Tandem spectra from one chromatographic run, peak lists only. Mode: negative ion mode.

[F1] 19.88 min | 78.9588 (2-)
78.9588 999

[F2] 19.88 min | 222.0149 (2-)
59.0133 46
78.9588 999
140.0120 829

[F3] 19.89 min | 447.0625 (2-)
59.0133 87
78.9587 80
118.9696 150
128.0354 43
141.0172 64
167.0441 126
181.0597 43
193.0597 85
200.9549 999
207.0388 33
219.0388 73
221.0548 68
236.0655 467
238.0815 39
248.0654 59
250.0809 86
276.0602 94
282.9580 215
294.0710 189
304.9402 27
326.0432 350
328.0588 214

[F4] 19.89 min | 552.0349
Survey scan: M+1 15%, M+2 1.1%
59.0133 300
60.0166 46
141.0171 999
142.0204 401
223.0201 22

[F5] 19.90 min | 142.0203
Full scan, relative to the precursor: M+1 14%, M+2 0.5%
59.0133 999
60.0167 946

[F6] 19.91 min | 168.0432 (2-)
78.9588 999
168.0433 55

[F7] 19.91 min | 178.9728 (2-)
78.9588 216
96.9696 999

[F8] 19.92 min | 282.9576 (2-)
59.0133 415
78.9588 999
118.9696 40
141.0171 30
200.9549 717

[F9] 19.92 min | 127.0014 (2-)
59.0133 999
83.0500 56

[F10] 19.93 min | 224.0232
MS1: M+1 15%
59.0133 999
60.0167 448
126.0560 34
141.0171 113
141.9944 28
142.0204 215

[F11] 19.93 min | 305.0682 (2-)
59.0133 999
141.0171 635

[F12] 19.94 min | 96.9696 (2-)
78.9588 999
96.9696 219

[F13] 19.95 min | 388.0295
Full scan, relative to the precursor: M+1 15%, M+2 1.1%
59.0133 770
60.0166 181
141.0171 999
142.0204 640

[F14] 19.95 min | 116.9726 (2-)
59.0133 999
60.9744 23
70.4249 23
71.0498 36
73.0292 834
76.6322 23
79.1312 24
91.6330 238
93.9842 20
99.0088 47
100.8363 21
103.1514 21
116.9725 132

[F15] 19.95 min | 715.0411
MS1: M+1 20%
59.0133 148
141.0171 999
223.0201 66
386.9432 25

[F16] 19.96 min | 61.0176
61.0176 999

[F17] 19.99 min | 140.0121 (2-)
59.0133 314
78.9588 999
140.0120 87

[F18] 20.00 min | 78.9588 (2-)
62.9636 5
78.9588 999

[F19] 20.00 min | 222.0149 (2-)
59.0133 74
78.9588 999
140.0119 817

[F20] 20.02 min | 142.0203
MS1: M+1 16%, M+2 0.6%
59.0133 992
60.0167 999

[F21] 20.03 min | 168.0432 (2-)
78.9588 999
168.0433 49

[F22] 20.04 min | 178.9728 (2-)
78.9587 225
96.9696 999

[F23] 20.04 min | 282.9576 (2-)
59.0133 401
78.9588 999
118.9697 36
141.0171 33
200.9548 791

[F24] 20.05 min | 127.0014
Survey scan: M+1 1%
59.0133 999
83.0500 47

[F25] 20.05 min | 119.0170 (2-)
59.0133 39
60.9746 30
76.9698 349
94.9806 122
101.0064 41
117.0015 24
119.0171 999
137.0278 18

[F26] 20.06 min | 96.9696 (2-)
78.9588 999
96.9696 224

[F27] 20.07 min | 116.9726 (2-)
54.4340 21
58.3912 21
59.0133 874
59.3501 21
62.9032 20
64.4584 25
67.0984 23
68.6722 22
71.0498 24
73.0291 999
79.1873 21
80.6527 22
83.7917 24
84.0525 21
91.6331 205
99.0088 97
110.1127 22
116.9725 99
128.5418 22
128.6670 24

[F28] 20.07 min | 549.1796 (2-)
57.0340 53
59.0133 286
71.0135 451
73.0291 54
83.0136 92
85.0294 534
87.0086 810
89.0243 106
95.0138 167
99.0088 161
100.0405 218
101.0244 191
113.0245 999
126.0562 89
138.0563 54
142.0511 133
154.0511 62
170.0459 82
221.0672 74
290.0884 657
306.1204 102
470.1515 81

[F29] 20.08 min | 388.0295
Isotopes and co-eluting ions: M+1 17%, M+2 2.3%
59.0133 820
60.0167 178
141.0171 999
142.0204 670

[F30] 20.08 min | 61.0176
61.0176 999

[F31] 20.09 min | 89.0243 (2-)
51.1834 7
59.0133 64
60.1273 7
71.0135 9
75.7816 8
87.0087 11
89.0243 999
100.7537 7
103.6810 8

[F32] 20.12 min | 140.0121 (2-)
59.0133 313
78.9588 999
140.0120 83

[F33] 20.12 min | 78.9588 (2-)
62.9636 5
78.9588 999

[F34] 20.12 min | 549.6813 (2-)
83.0136 80
85.0293 383
87.0086 505
89.0243 64
95.0139 151
99.0088 158
100.0405 164
101.0245 138
113.0245 999
142.0511 86
221.0669 82
290.0883 671
291.0920 133
306.1193 67
357.1185 62
470.1520 125
572.1841 96
655.2223 385
656.2255 235
715.2444 140
716.2483 85
835.2922 57

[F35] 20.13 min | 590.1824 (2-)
85.0293 338
87.0086 422
91.6322 168
95.0139 108
96.9697 99
100.0403 162
101.0245 149
113.0246 999
153.0171 105
154.0511 58
169.0122 207
210.0386 509
221.0665 208
290.0884 535
312.0706 257
330.0819 248
372.0919 859
526.1772 98
534.1437 421
655.2227 286
715.2441 101
737.2267 177

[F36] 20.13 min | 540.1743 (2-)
83.0137 68
85.0293 406
87.0086 516
89.0243 62
95.0138 176
99.0088 187
100.0404 81
101.0245 134
113.0245 999
119.0350 44
126.0561 63
137.0245 43
142.0512 74
168.0668 58
170.0461 61
290.0883 735
306.1194 79
470.1524 43
655.2224 443
656.2241 59
715.2443 162
835.2894 47

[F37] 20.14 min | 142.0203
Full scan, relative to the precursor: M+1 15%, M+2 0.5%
59.0133 999
60.0167 992

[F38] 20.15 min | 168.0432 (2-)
78.9588 999
168.0433 53

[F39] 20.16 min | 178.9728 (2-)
78.9588 217
96.9696 999

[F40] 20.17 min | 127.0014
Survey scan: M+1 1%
59.0133 999
83.0500 74

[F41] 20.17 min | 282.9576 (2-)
59.0133 385
78.9588 999
118.9696 37
141.0172 34
200.9548 749

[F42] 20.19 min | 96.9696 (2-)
78.9588 999
96.9696 227

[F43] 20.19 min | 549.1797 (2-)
83.0137 63
85.0293 363
87.0086 478
89.0243 58
95.0139 150
99.0088 168
100.0404 135
101.0245 179
113.0245 999
119.0353 66
142.0510 68
170.0460 68
221.0672 87
290.0883 689
306.1194 82
470.1519 146
572.1833 106
655.2225 518
656.2249 94
715.2448 205
817.2772 64
835.2877 79

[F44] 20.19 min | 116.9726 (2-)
51.1169 23
55.4070 20
59.0133 947
59.9081 22
61.8617 27
64.8544 25
65.0871 24
66.4448 21
70.7474 22
71.0498 46
73.0292 999
91.6333 27
99.0088 59
116.9725 118
120.0715 28

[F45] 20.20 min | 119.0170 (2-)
59.0133 32
60.9746 27
76.9697 365
94.9806 126
101.0065 38
117.0015 16
119.0171 999
137.0276 20

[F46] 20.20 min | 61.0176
61.0176 999

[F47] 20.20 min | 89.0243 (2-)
50.7222 7
51.6836 6
59.0133 41
68.0002 9
71.0135 32
73.0019 8
75.3771 7
77.9768 8
78.3103 7
82.0599 7
84.8141 7
86.5417 7
89.0243 999
91.6321 8
93.5854 8
95.0294 8
102.7261 8

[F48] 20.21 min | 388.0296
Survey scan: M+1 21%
59.0133 811
60.0166 207
141.0171 999
142.0203 706

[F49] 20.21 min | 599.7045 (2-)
85.0292 286
87.0086 339
95.0138 156
99.0088 133
100.0404 223
101.0244 162
113.0246 999
126.0562 55
142.0512 81
290.0885 885
357.1176 134
425.8665 49
572.1864 50
655.2227 678
656.2281 142
715.2430 256
716.2417 44
817.2726 133
835.2844 173
894.7394 44
952.5295 45
1125.5126 47

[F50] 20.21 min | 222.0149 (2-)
59.0133 39
78.9588 999
140.0120 772

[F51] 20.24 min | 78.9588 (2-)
62.9636 7
78.9588 999

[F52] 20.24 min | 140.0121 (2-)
59.0133 387
78.9588 999
140.0120 89

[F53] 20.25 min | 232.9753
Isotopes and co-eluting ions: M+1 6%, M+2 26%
59.0133 999
151.0014 53
188.9855 82

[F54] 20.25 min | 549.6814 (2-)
83.0136 67
85.0292 369
87.0086 468
95.0138 173
99.0090 77
100.0404 236
101.0242 126
113.0245 999
114.0278 66
142.0512 67
221.0669 61
290.0887 659
291.0920 73
303.9351 85
306.1194 68
470.1496 120
572.1827 65
655.2209 419
656.2264 221
696.3782 54
715.2424 201
716.2435 110

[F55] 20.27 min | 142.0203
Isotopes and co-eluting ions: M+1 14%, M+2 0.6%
59.0133 999
60.0167 981

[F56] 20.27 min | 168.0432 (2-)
78.9588 999
168.0433 55

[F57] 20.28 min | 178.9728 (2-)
78.9588 208
96.9696 999

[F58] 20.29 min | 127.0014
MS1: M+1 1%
59.0133 999
83.0500 63

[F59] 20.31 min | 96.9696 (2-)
78.9588 999
96.9696 228

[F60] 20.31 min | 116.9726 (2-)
59.0133 528
71.0498 41
73.0291 999
87.0450 31
99.0088 93
99.9258 31
116.9725 38

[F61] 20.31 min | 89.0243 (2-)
52.6353 6
59.0133 27
66.0970 6
71.0134 39
87.0085 13
89.0243 999
102.3779 8

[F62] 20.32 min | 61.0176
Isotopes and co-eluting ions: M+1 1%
61.0176 999

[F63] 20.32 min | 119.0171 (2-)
59.0133 34
60.9746 26
76.9697 333
94.9806 133
101.0065 39
117.0015 17
119.0171 999
137.0278 25

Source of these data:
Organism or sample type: Mus musculus
Mass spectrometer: Thermo Exactive Plus Orbitrap
Material: bone marrow-derived macrophages
Time: 9 h
Genotype: wild type
Method: HILIC, negative mode
Treatment: LPS
This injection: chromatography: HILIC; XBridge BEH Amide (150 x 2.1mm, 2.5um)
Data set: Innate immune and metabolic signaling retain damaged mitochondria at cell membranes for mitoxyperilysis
